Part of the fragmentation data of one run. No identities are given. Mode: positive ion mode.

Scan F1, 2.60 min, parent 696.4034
(694.1439,9) | (638.3054,5) | (637.3029,88) | (581.2459,22) | (525.1832,5) | (60.0654,10) | (59.0628,100)

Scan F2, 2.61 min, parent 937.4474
(937.4450,100) | (659.2898,100) | (301.1419,39)

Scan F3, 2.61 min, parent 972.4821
(972.4861,31) | (654.3351,36) | (638.3100,12) | (637.3076,100) | (581.2446,14)

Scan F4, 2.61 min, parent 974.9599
(974.9666,87) | (966.4570,4) | (660.2963,5) | (659.2897,75) | (655.3360,4) | (654.3312,25) | (639.3052,3) | (638.3121,12) | (637.3105,100) | (581.2462,11)

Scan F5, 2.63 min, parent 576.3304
(576.3342,100) | (558.4669,72) | (531.2766,72) | (462.3761,14) | (411.1743,9) | (403.3551,8) | (397.1987,11) | (280.1589,8) | (263.1264,10) | (119.0853,22)

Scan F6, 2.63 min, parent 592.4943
(592.4873,54) | (575.4684,84) | (557.4587,100) | (539.4495,13) | (521.4324,8) | (475.3800,5) | (461.3650,10) | (403.3589,18) | (389.3409,8) | (279.2335,9)

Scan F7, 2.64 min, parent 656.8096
(656.8105,40) | (654.3314,16) | (640.3137,10) | (639.3129,98) | (637.3074,100) | (583.2495,34) | (582.2496,8) | (581.2423,33) | (527.1897,8) | (525.1805,7)

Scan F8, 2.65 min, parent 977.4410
(977.4407,100) | (660.2929,10) | (659.2895,99)

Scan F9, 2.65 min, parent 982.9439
(982.9447,64) | (676.2482,5) | (675.2636,100) | (659.2913,6) | (659.2496,2) | (655.3409,4) | (654.3326,29) | (638.3127,8) | (637.3084,90) | (581.2463,17)

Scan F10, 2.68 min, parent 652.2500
(644.3178,3) | (637.3184,3) | (635.2908,100) | (581.2433,3) | (579.2234,3) | (184.0743,3)

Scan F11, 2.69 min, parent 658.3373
(658.3460,45) | (641.3212,100) | (640.3092,7) | (639.3155,5) | (638.3059,5) | (637.3183,7) | (585.2546,24) | (584.2556,8) | (581.2472,5) | (529.1928,4)

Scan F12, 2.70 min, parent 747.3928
(747.3898,100) | (689.4505,1) | (687.2287,3) | (685.4380,1) | (685.4158,4) | (659.3128,1) | (613.4151,1) | (583.1854,3) | (111.0918,41) | (111.0572,1)

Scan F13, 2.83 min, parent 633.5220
(633.5193,100) | (618.4559,1) | (616.1810,2) | (573.3699,2) | (513.3115,1) | (498.1668,1) | (355.2281,1) | (353.2042,2) | (103.0856,2) | (59.0620,11)

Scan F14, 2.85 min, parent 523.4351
(523.4408,100) | (506.4294,33) | (505.4301,88) | (505.3520,9) | (488.4164,16) | (487.4142,13) | (470.4047,21) | (469.4135,17) | (389.3330,12) | (387.3246,9)

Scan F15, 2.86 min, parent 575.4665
(575.4692,100) | (557.4612,37) | (539.4564,7) | (521.4268,4) | (433.1572,12) | (403.3562,5) | (280.1634,10) | (279.1596,12) | (205.0862,4) | (149.0229,8)

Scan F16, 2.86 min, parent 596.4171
(596.4210,100) | (579.4991,25) | (578.4871,11) | (561.4901,75) | (543.4807,24) | (543.3646,12) | (538.3943,12) | (525.4658,6) | (403.3589,65) | (137.0592,11)

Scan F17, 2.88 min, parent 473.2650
(473.2652,100) | (455.2382,1) | (420.3764,1) | (301.1432,1) | (175.1514,1) | (88.1141,1) | (59.0627,13)

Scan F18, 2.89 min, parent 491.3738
(491.3736,100) | (482.8593,44) | (474.3471,5) | (456.3370,4) | (448.2882,9) | (353.2150,4) | (313.3118,3) | (177.1146,5) | (133.0861,4) | (89.0573,5)

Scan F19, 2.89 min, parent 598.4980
(581.4599,100) | (580.5026,26) | (563.4953,20) | (562.4920,13) | (545.4951,31) | (371.2336,16) | (343.3188,8) | (281.2506,9) | (133.0867,8) | (59.0623,29)

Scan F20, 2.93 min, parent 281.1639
(281.1670,23) | (263.2369,4) | (207.0911,20) | (206.0916,8) | (205.0837,5) | (151.0282,100) | (150.0261,80) | (149.0226,50) | (123.0311,3) | (121.0271,5)

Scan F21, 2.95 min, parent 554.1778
(554.1732,27) | (537.4344,8) | (537.1517,11) | (371.1016,100) | (355.0713,68) | (297.0844,7) | (281.0540,21) | (267.0009,16) | (223.0652,24) | (207.0304,9)

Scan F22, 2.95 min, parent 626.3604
(626.3647,100) | (609.4891,1) | (609.4061,2) | (609.3740,4) | (591.5020,5) | (591.4660,1) | (590.5173,1) | (573.4285,1) | (433.3690,11) | (88.1117,18)

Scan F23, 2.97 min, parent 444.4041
(427.3827,15) | (427.2441,19) | (426.4055,10) | (409.3780,28) | (408.4049,45) | (408.3866,22) | (391.3553,20) | (381.3648,40) | (363.3743,9) | (59.0626,100)

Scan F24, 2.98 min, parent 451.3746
(451.3792,100) | (434.3826,7) | (434.1693,19) | (434.1437,4) | (433.3664,48) | (415.3675,11) | (405.3787,15) | (393.2018,5) | (284.2717,10) | (59.0608,10)

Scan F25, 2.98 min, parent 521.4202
(521.4241,100) | (504.4146,29) | (503.4098,15) | (486.4189,4) | (485.4015,8) | (407.3172,4) | (391.3601,4) | (349.3128,13) | (283.0515,4) | (279.2413,3)

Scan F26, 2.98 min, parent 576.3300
(576.3256,51) | (558.4755,16) | (558.4586,34) | (531.2753,100) | (434.1654,20) | (307.1214,13) | (280.1650,16) | (279.1532,11) | (263.1313,11) | (119.0826,18)

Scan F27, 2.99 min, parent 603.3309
(603.3354,100) | (601.4247,1) | (585.4925,10) | (585.4269,3) | (545.2870,6) | (543.3626,4) | (525.9091,3) | (435.1706,18) | (323.2802,23) | (59.0616,4)

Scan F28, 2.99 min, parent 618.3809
(618.3826,100) | (601.4992,2) | (601.4836,2) | (559.1734,2) | (531.2823,8) | (340.2555,2) | (338.2505,3) | (338.2329,2) | (337.2356,3) | (88.1122,34)

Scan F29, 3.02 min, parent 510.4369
(510.4377,100) | (508.7986,3) | (493.4141,50) | (457.3964,4) | (299.2999,4) | (283.1777,4) | (184.0712,8) | (133.0842,3) | (104.1119,2) | (89.0609,3)

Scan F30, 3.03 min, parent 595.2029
(595.2011,21) | (578.4901,58) | (577.4764,24) | (560.4769,100) | (559.4796,22) | (542.4630,33) | (524.4601,20) | (406.3900,8) | (317.1151,18) | (279.2271,8)

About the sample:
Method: reversed-phase LC-MS positive mode QTOF
Run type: pooled QC
Study: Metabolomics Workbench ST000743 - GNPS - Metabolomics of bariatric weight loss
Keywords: Metabolomics Workbench, ST000743, MS analysis
